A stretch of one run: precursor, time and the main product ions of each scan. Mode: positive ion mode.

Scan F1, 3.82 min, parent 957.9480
316.113 = 100
387.145 = 70
245.079 = 30
288.118 = 26
227.070 = 21
226.119 = 19
129.101 = 19
622.026 = 17
957.957 = 16
303.134 = 16
301.157 = 14
258.105 = 12
368.254 = 12
388.149 = 12

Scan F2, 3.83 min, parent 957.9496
316.113 = 100
387.150 = 77
227.066 = 35
288.116 = 31
245.078 = 26
286.147 = 21
317.117 = 21
486.224 = 18
159.079 = 17
199.107 = 15
133.060 = 15
129.100 = 14
199.069 = 14
307.139 = 13

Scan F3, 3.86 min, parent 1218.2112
476.197 = 100
326.170 = 44
1218.202 = 34
284.124 = 32
882.345 = 27
477.199 = 23
213.086 = 22
227.105 = 21
199.109 = 18
454.224 = 18
648.237 = 16
543.221 = 16
883.355 = 15
214.083 = 14

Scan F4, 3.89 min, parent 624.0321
622.029 = 100
540.005 = 14
477.989 = 6
558.016 = 5
393.970 = 4

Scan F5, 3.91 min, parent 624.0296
622.029 = 100
540.006 = 12
477.990 = 5
558.014 = 4

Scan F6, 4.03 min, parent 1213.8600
476.196 = 100
1068.455 = 41
882.361 = 40
227.104 = 31
477.200 = 30
284.123 = 29
633.236 = 29
884.365 = 26
591.221 = 24
326.171 = 23
199.111 = 23
1021.472 = 22
500.168 = 21
648.237 = 21

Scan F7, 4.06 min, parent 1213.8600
476.194 = 100
882.318 = 44
882.358 = 40
883.359 = 36
199.102 = 33
458.182 = 27
751.846 = 26
880.409 = 26
284.120 = 25
899.707 = 23
880.895 = 22
642.270 = 21
879.892 = 21
904.771 = 21

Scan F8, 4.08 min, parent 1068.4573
460.198 = 100
284.125 = 55
594.257 = 30
527.213 = 29
761.298 = 28
866.358 = 28
826.369 = 27
1043.903 = 24
381.136 = 23
399.150 = 23
185.098 = 22
884.555 = 21
656.252 = 21
456.165 = 21

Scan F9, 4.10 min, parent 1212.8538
460.203 = 100
461.205 = 44
476.188 = 38
632.253 = 37
284.124 = 36
213.085 = 36
227.102 = 35
866.343 = 34
527.214 = 34
880.394 = 31
413.168 = 30
199.105 = 25
879.903 = 25
815.833 = 25

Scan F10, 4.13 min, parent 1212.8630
460.205 = 100
866.346 = 47
284.125 = 45
879.889 = 41
867.365 = 39
461.197 = 35
355.161 = 33
761.306 = 33
227.103 = 31
871.403 = 30
120.079 = 29
476.189 = 29
454.241 = 27
438.166 = 27

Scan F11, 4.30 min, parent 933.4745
933.477 = 100
167.081 = 17
430.194 = 15
610.292 = 14
669.835 = 12
782.290 = 12
172.114 = 11
313.223 = 11
795.201 = 11
920.173 = 11
799.072 = 11
915.066 = 11
565.841 = 11
213.097 = 11

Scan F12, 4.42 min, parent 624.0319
622.029 = 100
540.004 = 15
558.014 = 6
477.990 = 5
475.992 = 4
455.988 = 4
393.972 = 4

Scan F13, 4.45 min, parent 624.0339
622.028 = 100
540.005 = 12
477.988 = 4
558.014 = 4
475.993 = 3
455.987 = 3
624.033 = 3

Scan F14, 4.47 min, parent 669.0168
622.026 = 100
623.029 = 20
540.003 = 12
110.070 = 11
136.074 = 8
187.142 = 8
129.101 = 8
188.146 = 7
475.999 = 7
141.100 = 6
159.091 = 6
623.215 = 5
522.844 = 5
201.126 = 4

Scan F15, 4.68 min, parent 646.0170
644.009 = 100
129.102 = 43
224.110 = 32
600.320 = 26
542.961 = 21
200.143 = 20
296.161 = 20
438.211 = 20
524.036 = 20
639.956 = 20
425.208 = 20
519.926 = 19
258.103 = 19
444.182 = 19

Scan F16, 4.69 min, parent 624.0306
622.029 = 100
540.005 = 12
477.990 = 5
393.971 = 3
558.016 = 3
475.993 = 3

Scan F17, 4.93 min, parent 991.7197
129.101 = 100
110.070 = 54
731.607 = 47
781.435 = 40
756.141 = 37
756.393 = 36
608.819 = 36
130.103 = 34
622.026 = 34
143.116 = 33
756.874 = 32
781.160 = 32
101.069 = 32
444.224 = 31

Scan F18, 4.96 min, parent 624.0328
622.029 = 100
540.006 = 14
477.988 = 6
558.017 = 4

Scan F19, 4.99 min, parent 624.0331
622.029 = 100
540.005 = 11
477.989 = 5
558.015 = 4
475.993 = 4
624.034 = 3
393.970 = 3

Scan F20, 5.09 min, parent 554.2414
554.239 = 100
536.237 = 38
129.101 = 36
500.203 = 19
138.090 = 17
518.223 = 16
547.939 = 16
293.114 = 15
389.037 = 15
338.914 = 14
325.992 = 14
257.167 = 14
320.896 = 14
443.147 = 14

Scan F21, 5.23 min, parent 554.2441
554.246 = 100
536.234 = 21
537.241 = 12
518.218 = 10
538.231 = 8
129.101 = 6
500.217 = 6
519.234 = 4
441.117 = 4
110.078 = 4
269.088 = 4
159.103 = 4
393.165 = 4
430.019 = 4

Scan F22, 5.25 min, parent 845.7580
129.102 = 100
260.105 = 80
215.138 = 57
373.188 = 48
187.144 = 40
732.954 = 40
796.963 = 32
149.075 = 31
243.134 = 30
401.159 = 29
136.074 = 28
383.155 = 28
104.053 = 28
229.120 = 26

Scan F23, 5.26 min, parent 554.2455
554.243 = 100
536.228 = 34
518.229 = 20
537.239 = 16
173.121 = 8
538.247 = 8
102.056 = 7
519.236 = 6
522.334 = 6
488.193 = 6
400.655 = 6
367.976 = 5
448.108 = 5
337.205 = 5

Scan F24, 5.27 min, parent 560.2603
560.262 = 100
136.073 = 19
557.235 = 15
229.068 = 14
125.101 = 14
436.461 = 13
469.658 = 13
175.122 = 13
449.508 = 13
110.067 = 12
386.673 = 12
393.221 = 12
442.293 = 12
482.533 = 12

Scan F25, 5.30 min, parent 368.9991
313.943 = 100
100.969 = 82
289.982 = 82
355.954 = 73
314.105 = 58
309.948 = 57
209.950 = 56
207.105 = 53
279.973 = 50
269.105 = 48
362.919 = 47
253.960 = 47

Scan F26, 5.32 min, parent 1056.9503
260.106 = 100
129.102 = 73
149.071 = 68
373.193 = 64
215.138 = 53
243.137 = 41
187.141 = 36
344.179 = 36
665.885 = 35
316.178 = 33
120.082 = 29
520.256 = 28
242.145 = 27
873.174 = 26

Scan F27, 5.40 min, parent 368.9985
331.954 = 100
297.993 = 97
247.931 = 89
311.953 = 77
271.929 = 74
229.919 = 73
355.952 = 67
249.923 = 66
353.950 = 66
245.938 = 65
287.981 = 63
309.953 = 63
289.985 = 61
122.103 = 59

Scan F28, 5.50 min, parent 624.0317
622.028 = 100
540.005 = 11
477.988 = 5
558.016 = 5
393.972 = 3
475.994 = 3

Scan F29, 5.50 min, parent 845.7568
129.102 = 100
260.106 = 79
187.143 = 56
141.100 = 50
120.082 = 49
136.074 = 44
300.118 = 42
215.138 = 41
104.051 = 40
149.075 = 40
733.458 = 39
401.160 = 35
110.071 = 34
373.187 = 32

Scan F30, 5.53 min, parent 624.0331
622.028 = 100
540.004 = 13
477.988 = 5
558.017 = 4
393.969 = 4
624.033 = 4

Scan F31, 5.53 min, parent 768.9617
129.102 = 100
187.145 = 68
260.106 = 57
201.126 = 41
373.188 = 40
203.065 = 35
159.090 = 34
733.454 = 33
120.080 = 33
136.074 = 33
244.091 = 32
215.135 = 32
110.071 = 30
149.072 = 30

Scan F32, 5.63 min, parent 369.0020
355.962 = 100
288.936 = 98
271.933 = 90
270.966 = 70
311.949 = 68
327.962 = 57
297.988 = 57
287.931 = 56
308.996 = 54
285.946 = 54
186.979 = 53
331.943 = 53
353.993 = 48
239.932 = 47

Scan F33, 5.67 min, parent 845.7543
129.100 = 100
187.142 = 48
215.135 = 30
159.093 = 28
120.082 = 27
197.131 = 27
149.072 = 27
278.128 = 26
102.053 = 26
261.157 = 23
242.141 = 23
260.107 = 22
369.194 = 22
669.397 = 22

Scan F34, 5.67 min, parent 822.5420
129.101 = 100
159.091 = 56
136.074 = 40
120.079 = 37
130.064 = 37
199.105 = 33
261.091 = 24
129.066 = 23
160.090 = 23
770.393 = 22
475.183 = 22
234.126 = 20
170.062 = 19
223.152 = 19

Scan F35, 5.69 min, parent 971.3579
129.102 = 100
159.092 = 75
136.073 = 40
233.092 = 32
288.138 = 30
120.082 = 28
130.064 = 28
130.108 = 27
216.095 = 25
406.202 = 25
132.079 = 24
366.141 = 23
188.075 = 22
230.151 = 22

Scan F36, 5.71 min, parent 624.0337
622.029 = 100
540.005 = 12
477.988 = 4
558.019 = 4
475.994 = 3
393.970 = 3

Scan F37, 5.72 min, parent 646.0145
644.012 = 100
120.078 = 46
130.061 = 22
127.050 = 21
417.179 = 19
373.178 = 18
127.124 = 17
129.101 = 16
279.164 = 16
599.310 = 16
287.147 = 15
493.431 = 15
424.478 = 14
563.548 = 14

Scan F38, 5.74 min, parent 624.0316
622.029 = 100
540.007 = 17
477.990 = 7
558.015 = 5
475.993 = 5
393.969 = 4
455.989 = 3

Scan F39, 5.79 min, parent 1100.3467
129.102 = 100
288.101 = 88
824.997 = 73
824.494 = 73
825.498 = 68
717.432 = 67
242.147 = 59
998.058 = 57
435.171 = 52
174.057 = 49
216.096 = 48
1048.587 = 47
234.124 = 45
997.557 = 44

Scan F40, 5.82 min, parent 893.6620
129.102 = 100
717.429 = 69
216.097 = 63
824.995 = 59
120.079 = 48
824.499 = 45
288.101 = 42
342.129 = 40
717.930 = 40
187.144 = 36
825.496 = 35
773.970 = 32
234.124 = 32
146.063 = 29

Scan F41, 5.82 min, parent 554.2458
554.243 = 100
536.230 = 11
537.240 = 6
518.229 = 5
538.222 = 5
500.210 = 3
461.708 = 2
436.743 = 2
525.632 = 2
271.116 = 2
485.067 = 2
407.942 = 2
329.964 = 2
253.155 = 2

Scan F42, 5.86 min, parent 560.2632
560.265 = 100
506.231 = 36
557.247 = 18
524.232 = 15
558.226 = 15
508.231 = 15
526.258 = 12
337.250 = 12
483.574 = 11
280.106 = 11
360.852 = 11
502.950 = 11
525.236 = 10
421.785 = 10

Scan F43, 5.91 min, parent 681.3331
622.030 = 100
129.102 = 77
120.079 = 40
104.052 = 39
240.136 = 37
342.128 = 36
187.143 = 35
231.099 = 34
136.075 = 31
102.056 = 30
280.171 = 27
110.071 = 27
186.115 = 27
260.143 = 26

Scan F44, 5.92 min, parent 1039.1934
136.073 = 100
413.210 = 66
129.102 = 56
300.123 = 51
159.089 = 46
1021.496 = 44
186.125 = 41
385.209 = 38
920.984 = 37
283.181 = 34
211.140 = 33
202.082 = 32
245.075 = 30
782.915 = 30

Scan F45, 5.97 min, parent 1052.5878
129.101 = 100
120.081 = 92
247.144 = 66
295.132 = 61
226.113 = 52
256.127 = 48
536.294 = 47
212.099 = 44
436.218 = 42
143.114 = 40
410.174 = 40
267.150 = 38
199.108 = 36
313.155 = 36

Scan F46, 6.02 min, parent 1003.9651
120.080 = 100
129.102 = 70
136.074 = 52
159.090 = 48
261.125 = 37
233.129 = 34
348.156 = 34
234.124 = 33
215.139 = 31
271.140 = 28
277.116 = 27
186.120 = 26
237.124 = 26
421.191 = 26

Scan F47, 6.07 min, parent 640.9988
602.022 = 100
229.101 = 54
421.106 = 54
622.036 = 53
287.959 = 49
625.828 = 49
310.935 = 48
454.234 = 48
232.072 = 48
223.116 = 47
157.084 = 46
524.813 = 46
637.961 = 46
167.022 = 46

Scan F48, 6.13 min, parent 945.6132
120.082 = 100
129.101 = 53
159.090 = 40
212.104 = 38
127.092 = 35
263.106 = 32
295.142 = 31
348.161 = 30
201.125 = 29
243.131 = 28
261.114 = 28
110.070 = 28
315.178 = 28
531.327 = 28

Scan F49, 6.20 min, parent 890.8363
120.081 = 100
129.103 = 78
136.074 = 76
159.092 = 40
213.087 = 38
199.105 = 36
300.126 = 35
622.021 = 34
171.077 = 34
233.091 = 32
824.529 = 32
175.070 = 31
102.058 = 30
173.126 = 30

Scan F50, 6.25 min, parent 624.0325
622.029 = 100
540.006 = 13
477.989 = 5
558.015 = 4
393.971 = 4
475.993 = 3
455.987 = 3

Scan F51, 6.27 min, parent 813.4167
129.101 = 100
120.080 = 84
279.134 = 43
633.799 = 35
240.133 = 31
231.126 = 28
213.084 = 28
466.248 = 28
804.425 = 27
397.193 = 26
201.120 = 25
298.133 = 25
211.141 = 25
217.090 = 24

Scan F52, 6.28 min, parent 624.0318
622.029 = 100
540.005 = 13
477.987 = 6
558.017 = 5
393.971 = 4
455.988 = 4

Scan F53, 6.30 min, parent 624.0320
622.028 = 100
540.006 = 15
558.016 = 7
477.989 = 6
624.034 = 3
455.987 = 3

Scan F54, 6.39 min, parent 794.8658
129.101 = 100
120.080 = 51
136.075 = 32
159.090 = 19
212.141 = 17
215.136 = 17
110.070 = 17
187.143 = 15
187.109 = 15
101.069 = 14
129.065 = 13
408.211 = 13
548.267 = 13
684.369 = 13

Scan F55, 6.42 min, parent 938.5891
129.101 = 100
136.074 = 68
120.079 = 63
201.124 = 45
240.136 = 36
155.078 = 32
213.158 = 29
186.080 = 28
212.100 = 28
230.113 = 27
159.090 = 26
215.136 = 26
110.072 = 26
103.052 = 26

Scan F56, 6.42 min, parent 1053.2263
136.075 = 100
120.081 = 76
129.100 = 74
215.100 = 42
159.092 = 38
228.172 = 35
187.104 = 29
260.143 = 27
216.130 = 27
185.092 = 26
201.125 = 25
212.103 = 23
364.144 = 21
390.192 = 21

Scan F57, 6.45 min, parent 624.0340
622.028 = 100
540.005 = 13
477.988 = 7
558.014 = 4
624.032 = 3
393.968 = 3

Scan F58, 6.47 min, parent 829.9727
136.076 = 100
129.102 = 86
159.093 = 51
120.080 = 46
110.070 = 34
226.117 = 26
240.135 = 21
187.106 = 19
213.090 = 18
185.098 = 18
173.128 = 17
187.072 = 17
171.114 = 17
143.117 = 17

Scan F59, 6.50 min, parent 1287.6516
120.080 = 100
687.611 = 56
641.063 = 53
129.101 = 51
550.072 = 43
687.345 = 38
247.155 = 37
171.076 = 37
254.138 = 35
761.388 = 35
1252.568 = 35
266.162 = 33
284.121 = 33
576.800 = 32

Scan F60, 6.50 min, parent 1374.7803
120.081 = 100
284.126 = 66
129.101 = 65
136.074 = 61
159.091 = 52
683.595 = 52
375.203 = 47
157.130 = 45
226.158 = 44
191.115 = 42
659.582 = 38
687.356 = 36
201.126 = 35
110.070 = 33

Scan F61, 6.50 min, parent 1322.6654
120.081 = 100
136.077 = 44
129.105 = 33
630.309 = 30
110.072 = 26
284.123 = 25
687.856 = 22
687.355 = 22
181.068 = 21
1307.771 = 20
570.273 = 20
226.157 = 20
556.074 = 19
661.323 = 18

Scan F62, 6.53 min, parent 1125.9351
120.079 = 100
136.074 = 54
129.101 = 44
240.132 = 31
191.119 = 30
186.122 = 29
284.141 = 28
550.279 = 25
550.308 = 25
212.148 = 25
334.140 = 24
102.057 = 24
157.091 = 23
682.856 = 23

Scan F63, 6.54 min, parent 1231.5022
120.081 = 100
136.074 = 69
659.344 = 65
284.122 = 52
110.071 = 44
654.340 = 33
129.099 = 32
665.834 = 32
183.147 = 31
546.273 = 31
405.173 = 29
185.127 = 29
524.066 = 28
216.105 = 28

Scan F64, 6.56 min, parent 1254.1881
120.079 = 100
129.101 = 70
284.125 = 48
136.074 = 47
110.069 = 42
185.130 = 37
609.069 = 31
240.132 = 29
191.116 = 28
235.107 = 28
687.354 = 28
1226.677 = 27
694.612 = 27
658.351 = 25

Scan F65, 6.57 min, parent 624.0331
622.028 = 100
540.005 = 14
477.989 = 5
558.016 = 4
393.969 = 4
455.986 = 3
475.992 = 3

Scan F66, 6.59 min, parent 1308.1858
120.080 = 100
129.103 = 70
136.075 = 62
284.122 = 49
119.048 = 37
694.606 = 37
226.159 = 35
666.081 = 35
527.477 = 33
683.596 = 33
532.875 = 28
216.096 = 28
527.673 = 27
191.117 = 26

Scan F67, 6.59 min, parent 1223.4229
120.080 = 100
136.075 = 51
129.102 = 42
235.105 = 39
231.119 = 37
527.874 = 35
110.070 = 33
141.101 = 33
247.108 = 31
1203.258 = 31
284.122 = 30
634.551 = 29
267.166 = 29
282.183 = 25

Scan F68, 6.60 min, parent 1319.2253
120.080 = 100
136.075 = 51
129.099 = 39
169.097 = 38
185.125 = 37
219.112 = 31
284.124 = 29
659.093 = 29
623.030 = 28
523.863 = 27
538.300 = 27
687.163 = 27
792.736 = 27
659.339 = 26

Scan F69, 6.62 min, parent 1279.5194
129.100 = 100
120.081 = 96
284.127 = 83
136.075 = 80
659.071 = 55
191.118 = 46
555.877 = 45
524.473 = 34
169.095 = 34
104.052 = 33
655.387 = 33
240.131 = 32
266.156 = 31
211.140 = 31

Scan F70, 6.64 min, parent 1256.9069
120.079 = 100
136.074 = 75
694.351 = 60
129.102 = 48
138.090 = 42
546.278 = 40
258.106 = 39
549.891 = 34
500.293 = 34
659.335 = 33
185.129 = 32
592.720 = 32
659.594 = 32
654.339 = 32

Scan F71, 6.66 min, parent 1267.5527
120.079 = 100
129.101 = 63
110.072 = 60
201.125 = 53
136.075 = 44
284.127 = 43
523.671 = 40
634.308 = 37
888.118 = 34
216.094 = 32
687.367 = 32
183.147 = 30
872.303 = 30
191.117 = 30

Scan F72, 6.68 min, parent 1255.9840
120.080 = 100
129.102 = 87
136.075 = 46
110.070 = 44
546.693 = 33
787.658 = 32
556.487 = 31
201.121 = 30
659.092 = 30
183.149 = 30
235.102 = 29
523.875 = 29
226.120 = 29
191.114 = 29

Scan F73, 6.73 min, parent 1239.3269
120.080 = 100
129.101 = 73
136.075 = 59
169.131 = 49
110.070 = 47
159.091 = 41
300.158 = 35
432.226 = 33
344.128 = 33
622.019 = 33
191.117 = 32
447.240 = 32
103.053 = 32
266.154 = 32

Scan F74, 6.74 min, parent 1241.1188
120.079 = 100
129.102 = 63
136.075 = 58
939.031 = 33
244.094 = 28
778.398 = 27
159.088 = 26
212.103 = 26
217.090 = 25
546.481 = 25
185.127 = 25
110.069 = 24
239.111 = 23
241.132 = 22

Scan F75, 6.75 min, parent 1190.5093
120.082 = 100
136.078 = 56
110.071 = 50
721.364 = 49
129.105 = 41
287.138 = 41
1187.495 = 33
284.127 = 33
550.285 = 32
253.125 = 31
212.103 = 31
1129.020 = 30
641.325 = 30
101.070 = 29

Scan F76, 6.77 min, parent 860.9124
129.101 = 100
120.079 = 85
136.074 = 72
159.088 = 48
110.072 = 37
169.132 = 36
217.133 = 35
226.116 = 29
200.138 = 27
187.068 = 27
186.089 = 27
183.145 = 26
211.146 = 26
201.124 = 25

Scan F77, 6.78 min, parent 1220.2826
120.079 = 100
136.076 = 66
129.101 = 58
284.119 = 50
191.114 = 47
578.307 = 42
524.275 = 41
212.102 = 36
527.670 = 35
631.249 = 35
310.138 = 35
659.320 = 33
1083.141 = 33
240.135 = 32

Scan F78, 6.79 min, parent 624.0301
622.028 = 100
540.005 = 14
558.014 = 5
477.988 = 5
393.971 = 3

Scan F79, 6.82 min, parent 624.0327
622.029 = 100
540.005 = 11
558.014 = 5
477.989 = 4
393.969 = 3

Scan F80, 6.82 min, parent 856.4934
129.101 = 100
136.074 = 70
120.079 = 69
201.121 = 39
212.103 = 34
143.118 = 26
243.128 = 25
169.096 = 24
159.093 = 24
187.110 = 23
119.046 = 21
141.101 = 20
101.068 = 18
392.216 = 18

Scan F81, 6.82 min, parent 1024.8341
120.080 = 100
136.075 = 91
159.092 = 77
129.104 = 63
183.150 = 56
187.140 = 42
227.104 = 42
742.413 = 37
226.117 = 36
201.122 = 34
197.127 = 33
759.271 = 32
244.091 = 32
129.064 = 30

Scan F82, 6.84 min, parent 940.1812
136.075 = 100
129.101 = 83
120.080 = 67
159.091 = 49
130.067 = 28
207.110 = 26
243.107 = 22
486.197 = 21
119.050 = 21
169.132 = 21
385.205 = 21
183.147 = 20
780.407 = 20
215.139 = 19

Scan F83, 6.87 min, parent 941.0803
129.102 = 100
120.079 = 93
136.074 = 80
159.090 = 63
187.143 = 27
173.126 = 26
130.063 = 24
169.131 = 23
237.125 = 23
110.071 = 22
199.111 = 21
200.137 = 21
486.196 = 21
227.177 = 20

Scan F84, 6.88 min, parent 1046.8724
120.079 = 100
129.102 = 59
136.072 = 42
130.063 = 40
159.092 = 38
199.106 = 27
991.020 = 25
197.127 = 24
1005.974 = 24
234.171 = 23
741.407 = 23
201.119 = 23
212.100 = 23
622.035 = 23

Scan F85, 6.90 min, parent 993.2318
129.101 = 100
136.073 = 79
159.091 = 49
130.067 = 41
213.085 = 40
195.110 = 38
101.070 = 38
809.383 = 37
213.161 = 37
183.148 = 36
185.166 = 34
274.113 = 33
567.750 = 33
923.229 = 33

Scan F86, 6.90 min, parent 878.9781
136.075 = 100
129.102 = 94
120.080 = 68
110.070 = 64
159.089 = 29
132.077 = 27
217.138 = 27
186.123 = 27
235.106 = 25
501.273 = 25
141.103 = 25
244.094 = 24
199.105 = 23
201.122 = 23

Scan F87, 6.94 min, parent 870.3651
129.101 = 100
136.075 = 87
120.079 = 63
159.091 = 51
201.122 = 31
258.087 = 31
187.143 = 28
110.070 = 26
212.099 = 24
186.124 = 23
226.154 = 23
186.087 = 22
342.212 = 21
216.096 = 21

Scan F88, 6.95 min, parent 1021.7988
129.101 = 100
120.080 = 52
159.093 = 37
136.075 = 32
380.183 = 27
169.132 = 27
201.126 = 26
143.116 = 25
230.122 = 25
622.017 = 23
455.209 = 23
147.077 = 22
229.119 = 22
362.179 = 22

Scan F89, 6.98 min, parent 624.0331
622.028 = 100
540.004 = 13
477.988 = 4
558.014 = 4
393.970 = 3

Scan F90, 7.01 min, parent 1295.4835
244.093 = 100
357.142 = 80
357.174 = 53
246.104 = 50
470.221 = 41
229.082 = 34
133.061 = 33
571.266 = 33
120.079 = 32
340.150 = 25
101.072 = 24
226.083 = 24
572.273 = 24
319.202 = 23

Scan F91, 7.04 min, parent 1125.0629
244.093 = 100
229.079 = 64
129.102 = 61
246.109 = 58
357.142 = 53
120.081 = 47
216.098 = 41
553.247 = 40
227.101 = 35
235.106 = 30
470.223 = 30
230.090 = 28
114.053 = 28
259.091 = 28

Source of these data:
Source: Mus musculus
Instrument: maXis
Preparation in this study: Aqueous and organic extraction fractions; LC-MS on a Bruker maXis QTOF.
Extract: aqueous
Study: Mouse dataset
Tags: Mouse
MassIVE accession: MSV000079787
